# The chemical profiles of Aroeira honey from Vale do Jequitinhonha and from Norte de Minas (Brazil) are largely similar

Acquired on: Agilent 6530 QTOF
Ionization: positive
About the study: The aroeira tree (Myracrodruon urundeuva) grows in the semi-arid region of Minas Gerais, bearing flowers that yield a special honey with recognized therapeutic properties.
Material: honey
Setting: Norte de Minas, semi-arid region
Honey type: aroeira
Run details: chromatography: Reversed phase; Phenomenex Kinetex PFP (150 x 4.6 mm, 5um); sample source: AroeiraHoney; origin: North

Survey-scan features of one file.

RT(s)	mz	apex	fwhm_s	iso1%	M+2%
532	184.028	1.4e4	4	24	-
532	373.184	1.1e4	4	17	-
532	170.031	1.0e4	4	24	-
532	188.986	7.9e3	6	13	-
532	208.990	5.7e3	5	18	-
532	136.076	5.3e3	4	-	-
533	144.996	7.8e3	6	15	-
533	499.144	5.8e3	4	30	-
534	301.142	4.6e4	5	19	89
534	289.126	1.6e4	5	15	5
534	106.065	6.4e3	4	-	-
534	144.081	8.7e4	4	12	-
534	132.081	2.5e4	4	14	-
534	285.124	6.3e3	4	18	-
535	267.123	5.3e3	5	-	-
536	293.100	3.7e4	4	14	3
537	349.184	2.2e4	4	19	5
539	146.060	5.6e5	5	10	1
539	211.131	1.0e5	4	11	1
539	227.126	4.9e4	5	13	2
539	257.123	6.9e3	4	25	29
539	289.096	5.4e3	5	25	-
540	451.214	3.5e4	3	22	34
540	273.102	2.4e4	4	13	5
540	461.242	1.2e4	3	22	-
540	135.117	1.2e4	5	9	-
540	153.128	1.1e4	4	11	-
540	435.236	7.7e3	4	30	58
540	467.205	7.5e3	3	-	-
540	597.295	6.7e3	4	35	10
540	263.073	6.6e3	3	-	-
540	107.084	5.3e3	3	-	-
541	106.066	5.7e3	5	-	-
542	209.115	9.7e3	5	-	-
542	130.159	5.0e4	14	-	-
546	285.123	5.6e3	4	-	-
546	303.134	4.0e4	4	20	-
547	121.051	6.9e3	8	-	-
550	373.184	9.0e4	5	17	4
550	227.126	5.4e4	4	13	-
